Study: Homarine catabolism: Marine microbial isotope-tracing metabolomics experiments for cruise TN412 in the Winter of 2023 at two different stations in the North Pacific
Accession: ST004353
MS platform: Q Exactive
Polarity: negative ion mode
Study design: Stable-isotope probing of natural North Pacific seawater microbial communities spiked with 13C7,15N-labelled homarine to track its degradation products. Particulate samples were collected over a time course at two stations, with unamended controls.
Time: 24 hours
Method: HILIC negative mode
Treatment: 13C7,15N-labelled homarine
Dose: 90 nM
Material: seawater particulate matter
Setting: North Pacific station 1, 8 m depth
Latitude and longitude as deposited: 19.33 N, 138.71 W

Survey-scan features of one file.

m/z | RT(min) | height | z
90.970 | 14.58 | 6.3e5 | -
162.959 | 14.58 | 2.6e5 | -
61.987 | 14.64 | 1.4e6 | -
106.040 | 14.66 | 4.4e5 | -
61.987 | 14.84 | 1.3e6 | -
94.992 | 14.89 | 2.8e5 | -
106.040 | 14.94 | 4.3e5 | -
116.928 | 14.95 | 1.1e6 | -
118.941 | 14.95 | 6.3e5 | -
196.885 | 14.99 | 4.2e5 | -
97.958 | 15.02 | 2.3e6 | -
62.996 | 15.03 | 6.3e6 | -
61.001 | 15.06 | 8.0e5 | -
100.959 | 15.06 | 6.3e5 | -
81.952 | 15.06 | 4.5e5 | -
97.958 | 15.08 | 9.5e6 | -
194.927 | 15.09 | 1.6e8 | 1
195.927 | 15.09 | 2.5e6 | -
292.895 | 15.09 | 1.2e6 | -
96.959 | 15.11 | 1.1e9 | 1
79.956 | 15.11 | 6.0e6 | -
80.964 | 15.12 | 6.7e5 | -
330.842 | 15.12 | 3.9e5 | -
176.916 | 15.14 | 1.9e6 | -
61.996 | 15.17 | 9.9e5 | -
97.206 | 15.18 | 1.0e6 | -
96.713 | 15.18 | 8.9e5 | -
96.977 | 15.20 | 1.7e6 | -
61.001 | 15.20 | 6.2e5 | -
100.959 | 15.21 | 5.6e5 | -
96.984 | 15.24 | 3.5e5 | -
62.996 | 15.26 | 6.0e6 | -
97.958 | 15.26 | 5.7e6 | -
96.942 | 15.26 | 1.3e6 | -
157.015 | 15.26 | 4.9e5 | -
174.937 | 15.29 | 3.7e5 | -
75.008 | 15.31 | 3.0e5 | -
97.965 | 15.31 | 2.5e5 | -
61.001 | 15.34 | 5.5e5 | -
61.995 | 15.36 | 8.4e6 | -
61.987 | 15.36 | 1.8e6 | -
215.074 | 15.39 | 2.5e5 | -
101.060 | 15.42 | 2.5e5 | -
88.987 | 15.50 | 3.3e6 | -
196.885 | 15.50 | 4.5e5 | -
61.987 | 15.56 | 1.4e6 | -
314.877 | 15.56 | 3.0e5 | -
216.909 | 15.58 | 1.4e6 | -
259.840 | 15.58 | 2.5e5 | -
106.040 | 15.59 | 6.3e5 | -
61.987 | 15.66 | 1.4e6 | -
336.859 | 15.79 | 3.0e5 | -
175.024 | 15.97 | 3.0e5 | -
118.941 | 16.17 | 6.9e5 | -
106.040 | 16.23 | 5.0e5 | -
61.987 | 16.25 | 1.2e6 | -
61.987 | 16.41 | 1.1e6 | -
106.040 | 16.44 | 3.6e5 | -
106.040 | 16.57 | 4.8e5 | -
118.941 | 16.62 | 6.3e5 | -
90.970 | 16.63 | 5.1e5 | -
118.941 | 16.81 | 5.5e5 | -
80.964 | 16.87 | 4.0e5 | -
61.987 | 16.95 | 1.0e6 | -
106.040 | 16.97 | 4.4e5 | -
61.987 | 17.01 | 1.1e6 | -
106.040 | 17.20 | 4.7e5 | -
118.941 | 17.22 | 4.6e5 | -
90.970 | 17.28 | 5.5e5 | -
106.040 | 17.41 | 5.7e5 | -
118.941 | 17.46 | 4.0e5 | -
61.987 | 17.47 | 1.1e6 | -
94.980 | 17.47 | 6.4e5 | -
80.964 | 17.47 | 4.6e5 | -
165.019 | 17.50 | 2.6e5 | -
209.009 | 17.52 | 5.6e5 | 1
61.001 | 17.54 | 2.5e5 | -
106.040 | 17.55 | 6.2e5 | -
61.987 | 17.60 | 1.1e6 | -
166.054 | 17.65 | 2.7e5 | -
94.979 | 17.66 | 6.2e5 | -
90.970 | 17.66 | 5.5e5 | -
116.928 | 17.76 | 2.3e6 | -
117.928 | 17.81 | 2.5e5 | -
61.987 | 17.86 | 1.0e6 | -
94.979 | 17.86 | 5.9e5 | -
94.979 | 18.06 | 6.0e5 | -
96.959 | 18.11 | 4.0e7 | -
248.973 | 18.11 | 2.8e7 | 1
61.987 | 18.11 | 1.2e7 | -
134.894 | 18.11 | 3.1e6 | -
118.941 | 18.11 | 2.5e6 | -
98.955 | 18.11 | 1.9e6 | -
80.916 | 18.11 | 1.3e6 | -
90.970 | 18.11 | 5.0e5 | -
112.936 | 18.11 | 4.1e5 | -
158.934 | 18.11 | 3.7e5 | -
122.967 | 18.11 | 3.0e5 | -
107.035 | 18.14 | 3.0e5 | -
61.987 | 18.19 | 9.0e5 | -
91.029 | 18.19 | 3.1e5 | -
132.056 | 18.19 | 3.0e5 | -
109.040 | 18.22 | 5.4e5 | -
80.964 | 18.23 | 4.0e5 | -
90.970 | 18.27 | 5.3e5 | -
61.001 | 18.33 | 3.3e5 | -
90.970 | 18.36 | 4.7e5 | -
83.024 | 18.38 | 7.7e5 | -
96.959 | 18.38 | 6.3e5 | -
65.013 | 18.38 | 2.7e5 | -
109.040 | 18.41 | 7.1e5 | 1
68.013 | 18.41 | 3.4e5 | -
92.024 | 18.41 | 2.4e5 | -
106.040 | 18.42 | 2.2e6 | 1
91.029 | 18.42 | 4.1e5 | -
132.056 | 18.42 | 3.9e5 | 1
107.035 | 18.44 | 5.6e5 | -
145.051 | 18.44 | 2.4e5 | -
82.029 | 18.44 | 2.4e5 | -
61.002 | 18.49 | 2.5e5 | -
90.970 | 18.50 | 5.1e5 | -
94.979 | 18.54 | 5.5e5 | -
96.959 | 18.58 | 6.4e5 | -
90.970 | 18.58 | 5.3e5 | -
107.035 | 18.68 | 3.9e5 | -
61.987 | 18.74 | 8.4e5 | -
107.035 | 18.77 | 4.2e5 | -
106.040 | 18.79 | 1.5e6 | -
135.944 | 18.84 | 5.4e5 | -
94.979 | 18.87 | 5.1e5 | -
61.987 | 18.90 | 8.8e5 | -
96.959 | 18.95 | 5.9e5 | -
94.980 | 18.96 | 5.2e5 | -
90.970 | 18.96 | 5.0e5 | -
106.040 | 18.98 | 7.3e5 | -
61.987 | 19.01 | 8.7e5 | -
135.944 | 19.01 | 6.5e5 | -
137.940 | 19.15 | 2.7e5 | -
238.892 | 19.17 | 4.1e6 | -
118.941 | 19.17 | 7.0e5 | -
260.874 | 19.17 | 5.8e5 | -
280.861 | 19.17 | 5.2e5 | -
96.959 | 19.20 | 8.6e5 | -
158.925 | 19.20 | 5.4e5 | -
282.856 | 19.21 | 2.5e5 | -
61.987 | 19.32 | 7.8e5 | -
106.040 | 19.39 | 7.7e5 | 1
83.024 | 19.42 | 3.4e5 | -
109.040 | 19.42 | 2.5e5 | -
94.980 | 19.44 | 5.2e5 | -
61.987 | 19.48 | 8.7e5 | -
80.964 | 19.53 | 5.0e5 | -
90.970 | 19.64 | 5.6e5 | -
61.987 | 19.86 | 8.5e5 | -
106.040 | 19.88 | 7.2e5 | -
109.040 | 19.88 | 2.6e5 | -
61.001 | 19.98 | 2.7e5 | -
94.979 | 20.45 | 4.1e5 | -
61.987 | 20.57 | 1.1e6 | -
61.001 | 20.59 | 4.5e5 | -
80.964 | 20.64 | 4.6e5 | -
107.035 | 20.78 | 3.8e5 | -
80.964 | 20.81 | 4.8e5 | -
106.040 | 20.91 | 2.3e6 | -
109.040 | 20.91 | 7.4e5 | 1
83.024 | 20.91 | 6.9e5 | -
68.013 | 20.91 | 3.3e5 | -
145.051 | 20.91 | 2.8e5 | -
65.013 | 20.91 | 2.4e5 | -
90.970 | 20.94 | 5.8e5 | -
94.979 | 20.94 | 4.5e5 | -
107.035 | 20.96 | 7.3e5 | -
132.056 | 20.96 | 5.3e5 | 1
91.029 | 20.96 | 4.7e5 | -
92.024 | 20.96 | 2.8e5 | -
120.056 | 20.96 | 2.4e5 | -
115.075 | 20.99 | 2.6e5 | -
61.987 | 21.02 | 7.9e5 | -
106.040 | 21.13 | 4.6e5 | -
137.940 | 21.23 | 3.0e5 | -
61.987 | 21.26 | 7.8e5 | -
61.001 | 21.31 | 3.6e5 | -
135.944 | 21.35 | 7.2e5 | -
90.970 | 21.46 | 5.0e5 | -
106.040 | 21.76 | 5.0e5 | -
61.987 | 21.78 | 6.5e5 | -
106.040 | 21.92 | 9.8e5 | 1
83.024 | 21.92 | 3.6e5 | -
109.040 | 21.92 | 3.3e5 | -
107.035 | 21.92 | 2.5e5 | -
90.970 | 22.02 | 5.2e5 | -
137.940 | 22.02 | 2.5e5 | -
61.987 | 22.06 | 6.3e5 | -
61.987 | 22.16 | 6.9e5 | -
90.970 | 22.17 | 5.6e5 | -
61.987 | 22.24 | 6.7e5 | -
61.987 | 22.29 | 7.1e5 | -
61.987 | 22.49 | 6.6e5 | -
61.987 | 22.57 | 6.6e5 | -
94.979 | 22.57 | 4.0e5 | -
90.970 | 22.65 | 5.8e5 | -
90.970 | 22.79 | 6.2e5 | -
61.987 | 22.81 | 5.8e5 | -
106.040 | 22.84 | 3.8e5 | -
61.987 | 22.91 | 6.0e5 | -
80.964 | 22.91 | 3.6e5 | -
154.971 | 23.00 | 2.6e5 | -
96.959 | 23.07 | 3.5e5 | -
156.942 | 23.18 | 2.4e5 | -
61.987 | 23.19 | 7.3e5 | -
91.029 | 23.19 | 5.3e5 | -
90.970 | 23.26 | 8.4e5 | -
61.987 | 23.27 | 4.6e5 | -
120.971 | 23.29 | 4.3e5 | -
90.970 | 23.37 | 7.2e5 | -
94.992 | 23.39 | 2.9e6 | -
122.035 | 23.39 | 3.9e5 | -
98.024 | 23.39 | 3.0e5 | -
136.051 | 23.40 | 4.5e5 | -
92.024 | 23.40 | 3.8e5 | -
132.056 | 23.40 | 3.7e5 | -
107.024 | 23.40 | 3.1e5 | -
82.029 | 23.40 | 2.9e5 | -
132.056 | 23.48 | 4.2e5 | -
98.024 | 23.48 | 3.4e5 | -
121.040 | 23.48 | 2.8e5 | -
107.024 | 23.51 | 4.6e5 | -
94.980 | 23.51 | 4.0e5 | -
61.987 | 23.55 | 5.2e5 | -
136.051 | 23.58 | 6.4e5 | -
108.019 | 23.59 | 3.1e5 | -
98.024 | 23.64 | 5.4e5 | -
107.024 | 23.64 | 5.1e5 | -
108.019 | 23.65 | 3.9e5 | -
100.985 | 23.69 | 6.7e5 | -
82.029 | 23.69 | 6.7e5 | -
136.051 | 23.70 | 8.3e5 | -
86.024 | 23.70 | 6.1e5 | 1
98.024 | 23.72 | 7.0e5 | -
61.987 | 23.73 | 5.3e5 | -
90.970 | 23.73 | 4.9e5 | -
61.987 | 23.83 | 6.7e5 | -
123.019 | 23.89 | 3.1e5 | -
91.029 | 23.94 | 2.0e6 | -
106.040 | 23.95 | 4.4e6 | -
83.024 | 23.95 | 4.2e6 | -
107.035 | 23.95 | 1.4e6 | -
66.009 | 23.95 | 8.9e5 | -
111.019 | 23.95 | 7.5e5 | -
93.008 | 23.95 | 5.7e5 | -
131.035 | 23.95 | 4.2e5 | -
130.040 | 23.95 | 3.8e5 | -
146.035 | 23.95 | 3.6e5 | -
116.024 | 23.95 | 2.8e5 | -
159.067 | 23.95 | 2.6e5 | -
68.013 | 24.00 | 4.7e6 | -
92.024 | 24.00 | 1.4e6 | -
134.035 | 24.00 | 1.1e6 | -
65.997 | 24.00 | 1.1e6 | -
96.008 | 24.00 | 9.6e5 | -
114.019 | 24.00 | 4.4e5 | -
94.004 | 24.00 | 3.6e5 | -
141.030 | 24.00 | 3.0e5 | -
97.003 | 24.00 | 2.6e5 | -
153.030 | 24.00 | 2.5e5 | -
83.024 | 24.01 | 5.4e6 | 1
109.040 | 24.01 | 3.9e6 | -
97.040 | 24.03 | 7.4e5 | -
161.046 | 24.03 | 4.0e5 | -
133.040 | 24.03 | 3.6e5 | -
61.001 | 24.03 | 2.6e5 | -
65.013 | 24.05 | 1.7e6 | -
84.019 | 24.05 | 2.9e5 | -
100.003 | 24.05 | 2.8e5 | -
96.987 | 24.06 | 3.2e6 | -
80.964 | 24.07 | 5.1e5 | -
123.970 | 24.07 | 4.3e5 | -
157.123 | 24.07 | 2.9e5 | -
61.001 | 24.09 | 7.4e5 | -
84.990 | 24.10 | 5.0e5 | -
121.051 | 24.10 | 4.2e5 | -
127.050 | 24.10 | 3.1e5 | -
107.043 | 24.10 | 2.6e5 | -
90.009 | 24.12 | 4.2e5 | -
135.019 | 24.12 | 3.1e5 | -
213.073 | 24.12 | 2.7e5 | -
226.054 | 24.12 | 2.6e5 | -
81.045 | 24.14 | 6.2e5 | -
683.775 | 24.14 | 4.7e5 | -
515.851 | 24.14 | 3.1e5 | -
266.929 | 24.15 | 2.9e5 | -
112.039 | 24.15 | 2.9e5 | -
61.115 | 24.15 | 2.8e5 | -
84.008 | 24.15 | 2.7e5 | -
179.057 | 24.15 | 2.6e5 | -
82.040 | 24.16 | 3.7e5 | -
154.061 | 24.16 | 2.5e5 | -
296.909 | 24.18 | 9.7e5 | -
190.943 | 24.18 | 4.0e5 | -
313.918 | 24.18 | 3.2e5 | -
110.043 | 24.18 | 3.0e5 | -
189.078 | 24.18 | 2.8e5 | -
137.035 | 24.19 | 6.9e5 | -
106.040 | 24.21 | 4.7e6 | -
69.008 | 24.21 | 7.6e5 | -
277.925 | 24.21 | 4.4e5 | -
98.035 | 24.21 | 3.7e5 | -
135.019 | 24.21 | 3.4e5 | -
135.030 | 24.21 | 3.0e5 | -
178.062 | 24.21 | 3.0e5 | -
124.971 | 24.21 | 2.7e5 | -
256.927 | 24.22 | 1.0e6 | -
356.904 | 24.22 | 1.0e6 | -
141.030 | 24.22 | 2.5e5 | -
83.024 | 24.24 | 5.4e6 | 1
537.833 | 24.24 | 1.3e6 | -
674.798 | 24.24 | 1.2e6 | -
663.807 | 24.24 | 9.1e5 | -
431.869 | 24.24 | 8.0e5 | -
845.227 | 24.24 | 5.7e5 | 2
736.798 | 24.24 | 4.3e5 | -
162.959 | 24.25 | 7.0e7 | -
314.900 | 24.25 | 5.0e6 | -
484.851 | 24.25 | 4.6e6 | 1
368.885 | 24.25 | 2.4e6 | -
648.119 | 24.25 | 1.1e6 | -
716.789 | 24.25 | 9.7e5 | -
189.942 | 24.25 | 8.1e5 | -
873.378 | 24.25 | 7.8e5 | -
480.853 | 24.25 | 5.9e5 | -
468.856 | 24.25 | 5.9e5 | -
652.817 | 24.25 | 5.7e5 | -
788.091 | 24.25 | 4.8e5 | -
711.434 | 24.25 | 4.8e5 | -
110.024 | 24.25 | 4.5e5 | -
599.834 | 24.25 | 2.6e5 | -
386.881 | 24.25 | 2.6e5 | -
745.435 | 24.25 | 2.6e5 | -
143.107 | 24.25 | 2.5e5 | -
228.932 | 24.27 | 7.5e7 | 1
334.897 | 24.27 | 6.0e7 | -
612.797 | 24.27 | 3.2e7 | 1
440.861 | 24.27 | 2.6e7 | 1
559.815 | 24.27 | 1.4e7 | -
184.967 | 24.27 | 5.5e6 | -
96.987 | 24.27 | 3.8e6 | -
654.789 | 24.27 | 3.6e6 | -
791.740 | 24.27 | 3.5e6 | 1
613.299 | 24.27 | 2.2e6 | 2
732.093 | 24.27 | 2.2e6 | -
652.790 | 24.27 | 1.8e6 | -
402.872 | 24.27 | 1.4e6 | -
719.765 | 24.27 | 1.3e6 | -
838.057 | 24.27 | 1.2e6 | -
495.842 | 24.27 | 8.9e5 | -
727.780 | 24.27 | 7.8e5 | -
746.756 | 24.27 | 7.8e5 | -
789.740 | 24.27 | 6.9e5 | -
661.452 | 24.27 | 6.1e5 | -
702.792 | 24.27 | 5.9e5 | -
747.790 | 24.27 | 5.7e5 | -
732.762 | 24.27 | 5.3e5 | -
833.744 | 24.27 | 4.9e5 | -
730.784 | 24.27 | 4.4e5 | -
270.929 | 24.27 | 3.7e5 | -
683.440 | 24.28 | 3.4e6 | -
80.011 | 24.28 | 1.8e6 | -
507.836 | 24.28 | 1.3e6 | 1
568.833 | 24.28 | 1.2e6 | -
610.824 | 24.28 | 9.4e5 | -
754.417 | 24.28 | 8.2e5 | -
864.718 | 24.28 | 5.9e5 | -
515.851 | 24.28 | 5.4e5 | -
803.071 | 24.28 | 5.3e5 | -
838.391 | 24.28 | 5.0e5 | -
697.108 | 24.28 | 4.9e5 | -
150.962 | 24.28 | 4.7e5 | -
811.763 | 24.28 | 4.2e5 | -
626.128 | 24.28 | 2.9e5 | -
817.398 | 24.28 | 2.9e5 | -
213.073 | 24.28 | 2.7e5 | -
202.952 | 24.30 | 2.9e6 | -
362.891 | 24.30 | 9.8e5 | -
462.869 | 24.30 | 5.7e5 | -
527.831 | 24.30 | 2.9e5 | -
191.057 | 24.30 | 2.7e5 | -
268.925 | 24.31 | 2.0e7 | -
303.909 | 24.31 | 4.7e5 | -
754.752 | 24.31 | 4.6e5 | -
168.972 | 24.31 | 3.7e5 | -
886.726 | 24.31 | 2.8e5 | -
226.981 | 24.31 | 2.8e5 | -
93.033 | 24.31 | 2.5e5 | -
100.985 | 24.33 | 2.5e7 | -
166.957 | 24.33 | 1.1e7 | -
378.886 | 24.33 | 1.7e6 | -
190.955 | 24.33 | 1.1e6 | -
749.762 | 24.33 | 1.1e6 | -
724.774 | 24.33 | 8.4e5 | -
402.885 | 24.33 | 6.0e5 | -
